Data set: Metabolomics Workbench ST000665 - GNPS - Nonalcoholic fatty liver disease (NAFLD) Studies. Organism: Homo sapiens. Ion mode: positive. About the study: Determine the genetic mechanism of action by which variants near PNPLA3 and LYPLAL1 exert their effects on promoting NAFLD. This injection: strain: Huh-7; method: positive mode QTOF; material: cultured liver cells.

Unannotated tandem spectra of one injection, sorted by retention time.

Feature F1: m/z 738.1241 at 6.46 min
120.965 / 4, 135.117 / 2, 137.133 / 3, 164.011 / 8, 184.074 / 9, 185.078 / 6, 186.077 / 4, 280.266 / 8, 311.254 / 3, 313.270 / 4, 339.290 / 10, 431.237 / 3, 575.500 / 100, 576.490 / 3, 576.514 / 3, 577.511 / 3, 597.486 / 83, 597.520 / 2, 597.540 / 2, 599.513 / 4, 600.504 / 7, 615.497 / 2, 695.436 / 2, 695.463 / 14, 695.484 / 10, 716.525 / 3, 717.513 / 9, 718.544 / 3, 719.531 / 3, 720.557 / 5, 721.547 / 7, 733.579 / 7

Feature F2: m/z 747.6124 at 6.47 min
86.098 / 2, 125.000 / 6, 184.074 / 100, 185.077 / 37, 564.506 / 1, 745.175 / 10

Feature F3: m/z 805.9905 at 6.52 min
184.073 / 31, 185.076 / 3, 601.510 / 1, 623.496 / 3, 746.568 / 5, 747.497 / 4, 747.570 / 100, 748.558 / 1, 748.581 / 2, 784.582 / 11, 785.589 / 10, 786.593 / 2

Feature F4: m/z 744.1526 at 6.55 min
184.073 / 13, 575.501 / 3, 601.517 / 15, 602.521 / 91, 603.525 / 100

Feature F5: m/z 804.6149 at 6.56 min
184.073 / 19, 619.564 / 2, 649.518 / 2, 663.535 / 2, 746.567 / 100, 804.609 / 41

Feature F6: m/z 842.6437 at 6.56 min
184.073 / 13, 784.583 / 100, 842.637 / 16

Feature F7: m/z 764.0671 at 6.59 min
125.000 / 2, 164.008 / 2, 184.073 / 38, 185.080 / 6, 186.078 / 3, 214.087 / 2, 337.281 / 4, 478.344 / 3, 490.323 / 2, 563.490 / 2, 563.510 / 4, 564.513 / 2, 579.532 / 19, 601.518 / 9, 602.523 / 6, 621.523 / 4, 622.492 / 4, 623.504 / 100, 625.524 / 8, 626.517 / 7, 627.522 / 4, 705.569 / 3, 706.537 / 4, 709.487 / 5, 721.478 / 6, 722.485 / 2, 742.538 / 7, 743.552 / 3, 744.546 / 3, 746.523 / 2, 746.574 / 30, 747.555 / 4, 747.583 / 11, 755.538 / 2, 758.587 / 12, 759.573 / 17

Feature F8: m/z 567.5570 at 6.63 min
59.062 / 15, 219.177 / 1, 223.205 / 1, 295.224 / 4, 295.239 / 1, 296.217 / 1, 296.236 / 2, 297.237 / 2, 298.239 / 3, 298.258 / 2, 299.255 / 1, 309.242 / 2, 309.322 / 1, 310.243 / 2, 311.258 / 9, 312.265 / 11, 313.283 / 2, 323.251 / 1, 325.273 / 1, 325.293 / 2, 494.388 / 1, 509.501 / 3, 509.533 / 1, 531.462 / 1, 532.444 / 10, 532.470 / 1, 549.505 / 3, 549.558 / 1, 550.453 / 3, 567.558 / 100

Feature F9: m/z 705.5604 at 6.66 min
184.073 / 19, 185.075 / 2, 563.501 / 9, 564.506 / 100

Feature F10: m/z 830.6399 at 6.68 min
184.073 / 16, 601.520 / 1, 602.525 / 3, 645.587 / 2, 647.509 / 3, 731.544 / 1, 743.549 / 3, 770.101 / 1, 770.152 / 1, 771.499 / 4, 772.585 / 100, 830.638 / 32

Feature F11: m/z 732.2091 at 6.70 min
86.097 / 1, 125.000 / 3, 184.074 / 100, 185.076 / 7, 589.518 / 3, 590.521 / 13, 591.523 / 27, 714.599 / 1, 730.227 / 2

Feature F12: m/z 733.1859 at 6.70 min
86.097 / 2, 124.999 / 3, 184.073 / 100, 185.076 / 17, 186.080 / 2, 590.525 / 3, 591.525 / 9, 592.528 / 7

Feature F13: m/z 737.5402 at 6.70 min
86.097 / 2, 125.000 / 3, 184.074 / 100, 185.077 / 46, 186.078 / 36, 187.080 / 5, 735.214 / 5

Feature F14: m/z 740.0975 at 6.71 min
86.097 / 2, 184.073 / 7, 185.076 / 8, 186.083 / 5, 187.076 / 5, 282.283 / 1, 311.256 / 1, 313.274 / 13, 341.307 / 4, 585.531 / 2, 599.503 / 100, 599.537 / 14

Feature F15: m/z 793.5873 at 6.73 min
184.073 / 9, 185.076 / 1, 365.304 / 4, 366.309 / 4, 651.532 / 8, 652.536 / 100, 734.566 / 2, 735.569 / 11, 784.581 / 15, 785.586 / 11

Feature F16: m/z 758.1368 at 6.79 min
125.000 / 3, 184.073 / 100, 185.077 / 4, 616.525 / 2, 617.530 / 2, 734.574 / 1, 735.570 / 2, 736.574 / 3, 737.569 / 2, 756.143 / 3

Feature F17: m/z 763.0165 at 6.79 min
86.098 / 3, 125.000 / 5, 184.073 / 100, 185.076 / 37, 186.078 / 16, 760.140 / 5

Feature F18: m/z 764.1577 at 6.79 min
86.097 / 2, 125.000 / 5, 184.073 / 100, 185.076 / 42, 186.077 / 33, 187.080 / 6, 623.504 / 2, 749.586 / 2, 761.592 / 4

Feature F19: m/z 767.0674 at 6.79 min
184.073 / 4, 185.075 / 1, 186.077 / 3, 201.163 / 2, 328.261 / 1, 330.280 / 2, 339.287 / 7, 340.287 / 1, 341.303 / 6, 342.311 / 1, 577.504 / 1, 624.509 / 1, 625.515 / 100, 626.114 / 1, 626.521 / 70, 628.185 / 1, 633.399 / 1, 755.535 / 2, 761.591 / 2, 764.603 / 1, 765.208 / 1

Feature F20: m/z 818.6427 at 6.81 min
184.072 / 15, 677.547 / 15, 760.581 / 100

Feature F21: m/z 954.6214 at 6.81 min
184.072 / 11, 760.582 / 100, 954.610 / 22

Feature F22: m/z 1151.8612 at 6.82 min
184.073 / 13, 478.332 / 1, 599.489 / 6, 600.488 / 1, 723.494 / 8, 724.508 / 1, 748.580 / 16, 749.592 / 4, 760.580 / 100, 761.581 / 59, 762.560 / 2, 780.043 / 3, 782.564 / 95, 783.565 / 47, 784.568 / 2, 784.587 / 2, 786.589 / 2, 1151.859 / 33

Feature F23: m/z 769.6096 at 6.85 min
184.073 / 29, 185.077 / 2, 339.290 / 2, 340.291 / 2, 627.532 / 9, 628.537 / 100, 734.570 / 1, 735.572 / 1, 760.583 / 86, 761.587 / 77, 762.589 / 5

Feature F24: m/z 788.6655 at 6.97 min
86.098 / 3, 125.000 / 6, 184.073 / 100, 185.076 / 54, 186.078 / 26, 523.359 / 2, 524.362 / 2, 786.073 / 12, 786.597 / 2

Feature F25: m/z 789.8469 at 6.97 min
125.000 / 3, 184.074 / 100, 185.077 / 43, 186.078 / 31, 187.081 / 4, 774.597 / 4, 775.604 / 4, 786.603 / 4, 787.078 / 7, 787.600 / 4

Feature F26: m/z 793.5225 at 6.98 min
651.532 / 11, 652.536 / 100

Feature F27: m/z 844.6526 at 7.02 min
184.073 / 13, 604.539 / 1, 745.559 / 1, 786.600 / 100, 844.653 / 16

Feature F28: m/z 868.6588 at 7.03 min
184.074 / 11, 627.536 / 5, 628.537 / 20, 765.464 / 1, 768.556 / 3, 769.557 / 21, 808.507 / 4, 810.600 / 100, 868.652 / 20

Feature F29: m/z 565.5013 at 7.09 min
81.071 / 1, 83.087 / 2, 121.103 / 2, 123.118 / 1, 135.117 / 2, 149.132 / 2, 163.148 / 1, 191.179 / 1, 219.212 / 2, 237.222 / 2, 250.252 / 5, 251.255 / 2, 262.253 / 32, 263.256 / 32, 264.268 / 5, 265.272 / 6, 280.264 / 4, 281.270 / 5, 282.281 / 1, 283.228 / 8, 284.294 / 2, 285.240 / 3, 285.255 / 1, 311.258 / 71, 337.279 / 3, 339.290 / 14, 473.437 / 4, 517.515 / 3, 529.514 / 10, 545.799 / 1, 547.474 / 56, 547.527 / 100, 563.674 / 1

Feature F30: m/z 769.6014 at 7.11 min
203.180 / 2, 204.183 / 1, 267.268 / 1, 269.227 / 1, 270.230 / 1, 330.279 / 2, 331.283 / 2, 341.305 / 15, 342.309 / 15, 361.274 / 1, 362.277 / 1, 395.316 / 1, 396.319 / 1, 482.322 / 1, 483.327 / 1, 626.525 / 3, 627.533 / 30, 628.534 / 100, 629.589 / 3, 629.818 / 2, 629.966 / 2, 630.180 / 6, 630.375 / 2, 630.560 / 2, 767.089 / 2

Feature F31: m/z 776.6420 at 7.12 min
125.000 / 3, 184.074 / 100, 185.077 / 35, 186.078 / 14, 718.575 / 3, 774.119 / 5

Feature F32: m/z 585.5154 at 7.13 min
83.089 / 1, 121.102 / 1, 135.115 / 1, 137.131 / 1, 219.208 / 1, 220.217 / 2, 238.226 / 2, 239.227 / 2, 284.232 / 3, 285.233 / 6, 286.245 / 6, 287.251 / 3, 288.261 / 1, 311.258 / 16, 312.262 / 37, 313.265 / 49, 314.269 / 27, 315.282 / 3, 316.294 / 1, 337.265 / 1, 338.283 / 5, 339.288 / 8, 340.291 / 9, 341.296 / 9, 342.299 / 4, 342.319 / 1, 548.476 / 8, 548.717 / 1, 548.752 / 1, 549.486 / 6, 550.482 / 100, 567.497 / 2, 568.493 / 6, 585.520 / 53

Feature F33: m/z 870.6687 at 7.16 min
184.074 / 12, 685.607 / 1, 729.579 / 1, 771.573 / 1, 812.618 / 100, 870.666 / 19

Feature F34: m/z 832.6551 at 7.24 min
184.073 / 15, 691.566 / 2, 773.505 / 1, 774.599 / 100

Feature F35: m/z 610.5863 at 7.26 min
59.063 / 3, 95.087 / 1, 121.102 / 1, 135.116 / 1, 137.132 / 1, 237.223 / 1, 238.226 / 2, 245.228 / 1, 246.231 / 2, 263.236 / 2, 264.241 / 3, 265.245 / 1, 285.242 / 1, 309.245 / 2, 310.247 / 5, 311.259 / 31, 312.263 / 51, 313.265 / 31, 337.274 / 16, 338.277 / 33, 339.283 / 29, 340.294 / 13, 341.297 / 9, 365.304 / 1, 573.486 / 2, 574.491 / 3, 575.494 / 100, 593.504 / 22

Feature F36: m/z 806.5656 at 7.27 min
184.074 / 13, 185.078 / 1, 355.319 / 1, 621.578 / 1, 623.510 / 1, 626.606 / 1, 641.554 / 4, 665.551 / 42, 747.496 / 1, 747.629 / 1, 748.587 / 23, 788.651 / 2, 806.572 / 100

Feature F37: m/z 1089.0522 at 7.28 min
184.075 / 8, 185.077 / 1, 264.270 / 3, 281.298 / 2, 282.271 / 2, 282.284 / 2, 299.305 / 4, 516.526 / 1, 534.499 / 2, 534.525 / 16, 537.363 / 1, 537.402 / 4, 537.537 / 100, 552.525 / 9, 552.555 / 2, 762.596 / 1, 784.586 / 1, 786.591 / 1, 800.630 / 3, 807.085 / 2, 814.634 / 2, 834.606 / 2, 1089.066 / 35

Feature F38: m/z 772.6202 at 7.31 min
184.074 / 13, 629.548 / 11, 630.551 / 16, 631.555 / 100

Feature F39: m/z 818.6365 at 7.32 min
184.074 / 20, 214.084 / 1, 633.584 / 5, 656.622 / 2, 677.546 / 2, 758.504 / 2, 759.549 / 1, 760.586 / 100, 818.626 / 55

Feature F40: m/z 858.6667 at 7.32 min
184.073 / 15, 630.548 / 3, 675.529 / 1, 771.572 / 3, 799.524 / 2, 800.617 / 100, 858.656 / 23
